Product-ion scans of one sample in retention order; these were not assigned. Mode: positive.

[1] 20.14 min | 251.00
61.9021:25 85.1076:25 98.9844:741 103.0481:27 104.9498:26 142.8847:28 151.9199:32 164.8646:25 174.9922:999 193.0020:40

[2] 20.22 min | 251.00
60.9729:23 66.0552:23 70.9533:23 98.9843:633 131.0846:23 140.0117:24 140.0591:25 160.8509:22 174.9922:999 239.1343:23

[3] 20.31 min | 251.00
63.0675:24 98.9842:726 104.0932:26 105.9647:27 135.9820:26 140.9587:25 174.9920:999 179.9786:24 184.0650:24 240.7548:32

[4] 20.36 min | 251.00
89.0264:28 98.9843:783 108.1146:26 126.1182:26 146.8150:28 174.9921:999 190.9234:31 193.8336:26 217.0625:36 243.2514:27

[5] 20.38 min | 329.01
98.9843:134 174.9922:300 176.9891:137 251.0001:498 252.0033:61 252.9971:999 264.1034:20 273.8181:117 284.0780:23

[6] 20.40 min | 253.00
84.9305:40 86.9667:39 98.9843:999 103.0595:44 156.9844:40 174.9922:704 176.9892:659 248.7163:44

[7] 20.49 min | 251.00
70.0494:26 75.8925:25 91.8826:27 98.9125:25 98.9843:741 143.8383:23 164.0296:28 174.9922:999 225.9693:24 244.9228:23

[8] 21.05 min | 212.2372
67.9748:52 73.0340:53 80.0419:52 84.0571:51 101.9192:65 113.8639:45 187.0898:54 212.2374:999

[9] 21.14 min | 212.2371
55.9764:69 71.0758:62 75.0162:63 78.0943:66 150.0381:66 159.8627:74 164.1425:62 172.9230:64 178.1763:74 212.2372:999

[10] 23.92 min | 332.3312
176.9891:47 240.2684:999 241.2715:159 252.2807:31 252.9974:85 254.0007:37 254.9943:119 268.7424:28 273.8182:230 284.0782:42

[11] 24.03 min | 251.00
69.9369:32 69.9755:26 73.9086:27 73.9389:27 97.0075:30 98.9842:794 116.8414:29 141.0588:30 174.9920:999 228.1687:27

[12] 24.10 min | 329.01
98.9841:143 174.9919:313 176.9888:148 250.9997:523 252.0031:73 252.2772:21 252.9966:999 273.8177:140 284.0778:26

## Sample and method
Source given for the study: Bacteria
Mass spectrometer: LTQ Orbitrap
Strain: isolate KP043
Material: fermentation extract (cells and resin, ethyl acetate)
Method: LTQ Orbitrap positive mode
Medium: ISP-2 broth with sea salt
Project: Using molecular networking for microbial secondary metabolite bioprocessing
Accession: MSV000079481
